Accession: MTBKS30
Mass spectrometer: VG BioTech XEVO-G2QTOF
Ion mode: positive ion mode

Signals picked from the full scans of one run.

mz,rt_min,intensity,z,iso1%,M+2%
176.097,0.88,6.6e2,-,-,-
423.939,0.88,4.8e2,-,-,-
181.070,0.88,3.6e2,-,-,-
366.878,0.88,3.1e2,-,-,-
350.095,0.88,4.1e2,-,-,-
304.146,0.88,3.9e2,-,-,-
176.106,0.89,6.7e2,-,-,-
385.981,0.89,3.6e2,-,-,-
130.966,0.89,3.1e2,-,-,-
118.084,0.89,4.1e2,-,-,-
134.082,0.89,3.5e2,-,-,-
324.020,0.89,8.0e2,-,-,-
145.049,0.89,6.7e2,-,-,-
381.033,0.89,5.6e2,-,-,-
143.080,0.89,3.9e2,-,-,-
220.029,0.89,4.6e2,-,-,-
99.042,0.89,3.4e2,-,-,-
294.004,0.89,6.3e2,1,12,-
247.057,0.90,5.6e2,-,-,-
455.105,0.90,4.0e2,-,-,-
139.057,0.90,7.6e2,-,-,-
149.068,0.90,7.4e2,-,-,-
118.086,0.90,5.8e2,-,-,-
233.980,0.90,5.0e2,-,-,-
323.982,0.90,3.8e2,-,-,-
215.972,0.91,3.4e2,-,-,-
361.936,0.91,3.2e2,-,-,-
294.000,0.91,5.4e2,-,-,-
221.031,0.91,3.8e2,-,-,-
130.966,0.91,5.6e2,-,-,-
353.088,0.91,3.2e2,-,-,-
293.036,0.91,3.2e2,-,-,-
174.886,0.91,3.9e2,-,-,-
128.951,0.91,3.6e2,-,-,-
324.011,0.92,6.6e2,-,-,-
98.984,0.92,5.0e2,-,-,-
233.982,0.92,4.0e2,-,-,-
84.043,0.92,3.5e2,-,-,-
353.083,0.92,7.0e2,-,-,-
147.068,0.92,4.8e2,-,-,-
293.065,0.92,4.4e2,-,-,-
276.121,0.92,3.3e2,-,-,-
517.013,0.92,3.2e2,-,-,-
335.977,0.92,3.1e2,-,-,-
293.059,0.93,4.8e2,-,-,-
249.042,0.93,3.5e2,-,-,-
723.195,0.93,8.4e2,-,-,-
261.036,0.93,7.8e2,-,-,-
204.086,0.93,4.5e2,-,-,-
476.162,0.94,7.7e2,-,-,-
323.075,0.94,5.3e2,-,-,-
147.063,0.94,4.9e2,-,-,-
343.117,0.94,7.6e2,-,-,-
544.137,0.94,6.7e2,1,52,-
271.083,0.94,5.3e2,-,-,-
231.025,0.94,5.1e2,-,-,-
276.118,0.94,4.7e2,-,-,-
247.061,0.94,3.6e2,-,-,-
486.031,0.94,3.2e2,-,-,-
384.082,0.94,8.1e2,1,23,-
577.103,0.94,4.6e2,-,-,-
271.079,0.94,4.4e2,-,-,-
361.137,0.94,3.9e2,-,-,-
174.040,0.94,3.8e2,-,-,-
157.049,0.94,8.7e2,-,-,-
95.049,0.94,3.8e2,-,-,-
199.058,0.94,3.0e2,-,-,-
414.045,0.94,7.2e2,-,-,-
448.162,0.94,3.4e2,-,-,-
622.170,0.94,3.1e2,-,-,-
115.039,0.95,7.9e2,-,-,-
99.043,0.95,7.1e2,-,-,-
272.111,0.95,3.7e2,-,-,-
186.999,0.95,3.3e2,-,-,-
685.240,0.95,3.1e2,-,-,-
900.205,0.95,3.1e2,-,-,-
289.092,0.95,6.9e2,-,-,-
883.251,0.95,4.5e2,1,40,-
696.722,0.95,3.8e2,2,96,-
307.103,0.95,3.7e2,-,-,-
805.182,0.95,3.6e2,-,-,-
370.086,0.95,8.7e2,-,-,-
712.198,0.95,7.8e2,2,61,-
837.131,0.95,7.2e2,-,-,-
526.170,0.95,7.0e2,-,-,-
490.163,0.95,6.8e2,-,-,-
189.038,0.95,4.9e2,-,-,-
113.023,0.95,4.5e2,-,-,-
523.186,0.95,4.2e2,-,-,-
784.159,0.95,3.7e2,1,33,-
335.079,0.95,8.5e2,-,-,-
69.034,0.95,7.5e2,-,-,-
128.042,0.95,4.6e2,-,-,-
187.113,0.95,4.5e2,-,-,-
696.734,0.95,4.2e2,-,-,-
256.083,0.95,7.9e2,-,-,-
837.116,0.95,5.3e2,-,-,-
273.085,0.95,4.5e2,-,-,-
883.260,0.95,4.4e2,2,63,-
289.088,0.95,4.0e2,-,-,-
351.067,0.95,3.9e2,-,-,-
228.053,0.95,3.3e2,-,-,-
279.052,0.95,4.7e2,-,-,-
723.213,0.95,4.3e2,-,-,-
204.083,0.95,4.3e2,-,-,-
365.107,0.95,3.5e2,-,-,-
613.096,0.95,3.4e2,-,-,-
696.226,0.96,5.8e2,1,48,-
157.011,0.96,5.5e2,-,-,-
739.141,0.96,4.2e2,-,-,-
219.024,0.96,4.2e2,-,-,-
505.181,0.96,3.4e2,-,-,-
326.116,0.96,3.3e2,-,-,-
476.171,0.96,4.9e2,-,-,-
664.117,0.96,3.8e2,-,-,-
542.148,0.96,3.7e2,-,-,-
294.003,0.96,8.2e2,-,-,-
289.096,0.96,6.9e2,-,-,-
463.057,0.96,3.8e2,-,-,-
205.954,0.96,3.1e2,-,-,-
348.071,0.96,7.8e2,-,-,-
128.107,0.96,7.2e2,-,-,-
190.108,0.96,5.7e2,-,-,-
650.211,0.96,4.9e2,-,-,-
231.097,0.96,3.1e2,-,-,-
410.012,0.96,5.5e2,-,-,-
150.074,0.96,4.4e2,-,-,-
572.073,0.96,3.0e2,-,-,-
181.048,0.97,3.4e2,-,-,-
256.082,0.97,8.1e2,-,-,-
128.071,0.97,5.2e2,-,-,-
89.024,0.97,4.4e2,-,-,-
246.057,0.97,4.2e2,-,-,-
739.156,0.97,6.2e2,-,-,-
143.035,0.97,3.8e2,-,-,-
307.080,0.97,8.1e2,-,-,-
157.024,0.97,7.4e2,-,-,-
664.118,0.97,4.3e2,-,-,-
739.167,0.97,4.0e2,-,-,-
277.033,0.98,8.5e2,-,-,-
531.070,0.98,4.4e2,-,-,-
136.062,0.98,4.0e2,-,-,-
397.035,0.98,3.9e2,-,-,-
495.005,0.98,4.6e2,-,-,-
368.003,0.98,4.3e2,-,-,-
72.081,0.98,6.8e2,-,-,-
98.984,0.98,5.2e2,-,-,-
324.013,0.98,4.7e2,-,-,-
101.023,0.98,3.7e2,-,-,-
370.078,0.98,3.1e2,-,-,-
291.026,0.98,3.0e2,-,-,-
463.067,0.99,4.3e2,-,-,-
397.046,0.99,3.9e2,-,-,-
271.069,0.99,3.2e2,-,-,-
175.024,0.99,4.2e2,-,-,-
346.046,0.99,4.0e2,-,-,-
150.077,0.99,3.8e2,-,-,-
187.113,0.99,3.6e2,-,-,-
321.961,0.99,4.9e2,-,-,-
397.042,0.99,4.8e2,-,-,-
321.955,0.99,3.1e2,-,-,-
265.016,0.99,3.0e2,-,-,-
89.024,1.00,4.8e2,-,-,-
368.005,1.00,4.0e2,-,-,-
322.968,1.00,5.9e2,-,-,-
160.099,1.00,4.2e2,-,-,-
277.031,1.00,8.0e2,-,-,-
202.951,1.00,3.8e2,-,-,-
495.015,1.00,5.7e2,-,-,-
348.077,1.00,3.3e2,-,-,-
230.996,1.01,3.2e2,-,-,-
346.051,1.01,3.2e2,-,-,-
517.005,1.01,4.1e2,-,-,-
306.005,1.01,4.0e2,-,-,-
396.045,1.01,4.0e2,-,-,-
405.007,1.01,3.4e2,-,-,-
325.107,1.01,3.2e2,-,-,-
186.112,1.01,7.6e2,-,-,-
147.078,1.01,4.9e2,-,-,-
145.051,1.01,5.2e2,-,-,-
363.973,1.01,3.6e2,-,-,-
190.112,1.01,3.1e2,-,-,-
275.993,1.01,8.5e2,1,16,-
495.024,1.01,5.8e2,-,-,-
307.091,1.01,3.6e2,-,-,-
344.091,1.01,3.2e2,-,-,-
277.034,1.02,7.1e2,-,-,-
396.030,1.02,7.0e2,-,-,-
186.115,1.02,5.8e2,-,-,-
397.039,1.02,3.1e2,-,-,-
463.063,1.02,6.3e2,-,-,-
162.018,1.02,3.6e2,-,-,-
143.127,1.02,3.9e2,-,-,-
310.089,1.02,5.0e2,-,-,-
277.938,1.02,4.9e2,-,-,-
322.965,1.03,5.1e2,-,-,-
291.019,1.03,8.3e2,-,-,-
189.041,1.03,4.0e2,-,-,-
495.003,1.03,4.2e2,-,-,-
531.069,1.03,3.5e2,-,-,-
